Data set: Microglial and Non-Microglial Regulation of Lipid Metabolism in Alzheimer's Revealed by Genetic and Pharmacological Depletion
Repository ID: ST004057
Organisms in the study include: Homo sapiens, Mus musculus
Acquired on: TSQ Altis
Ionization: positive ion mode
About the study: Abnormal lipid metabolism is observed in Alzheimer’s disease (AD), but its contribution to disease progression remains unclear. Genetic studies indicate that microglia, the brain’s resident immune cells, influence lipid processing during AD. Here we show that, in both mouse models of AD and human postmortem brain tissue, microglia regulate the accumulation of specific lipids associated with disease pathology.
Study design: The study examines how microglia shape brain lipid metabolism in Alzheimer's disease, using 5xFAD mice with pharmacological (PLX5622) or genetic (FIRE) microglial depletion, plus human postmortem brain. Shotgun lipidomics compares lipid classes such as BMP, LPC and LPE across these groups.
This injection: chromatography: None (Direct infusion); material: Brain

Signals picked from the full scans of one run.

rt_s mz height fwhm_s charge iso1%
59 660.6 3.7e5 251 - -
59 629.6 3.3e5 260 - -
59 645.0 3.3e5 259 - -
59 615.1 2.9e5 247 - -
59 772.8 2.8e5 245 - -
59 941.1 2.7e5 7 - -
59 560.5 2.6e5 3 - -
59 650.3 5.9e5 246 - -
59 657.5 4.6e5 245 - -
59 649.5 4.3e5 245 - -
59 785.5 4.2e5 257 - -
59 540.3 4.0e5 3 - -
59 831.9 3.5e5 246 - -
59 874.5 3.2e5 251 - -
59 648.4 3.2e5 249 - -
59 831.1 3.1e5 245 - -
59 677.0 3.0e5 247 - -
59 729.6 3.0e5 248 - -
59 585.2 3.0e5 13 - -
59 963.5 2.8e5 250 - -
59 970.4 2.7e5 286 1 84
59 942.8 2.7e5 245 - -
59 602.5 2.6e5 246 - -
60 538.3 9.5e5 3 - -
60 567.2 6.0e5 7 - -
60 598.4 4.6e5 8 - -
60 944.9 4.1e5 244 - -
60 641.6 3.7e5 251 - -
60 533.2 3.6e5 15 - -
60 685.4 3.2e5 247 - -
60 664.8 2.9e5 248 - -
60 643.4 2.9e5 266 - -
60 895.7 2.8e5 246 - -
60 611.5 2.7e5 244 - -
60 889.9 2.7e5 254 - -
60 883.7 2.5e5 244 - -
60 861.6 7.1e5 243 - -
60 863.5 3.8e5 273 - -
60 628.2 3.5e5 251 - -
60 915.7 3.3e5 244 - -
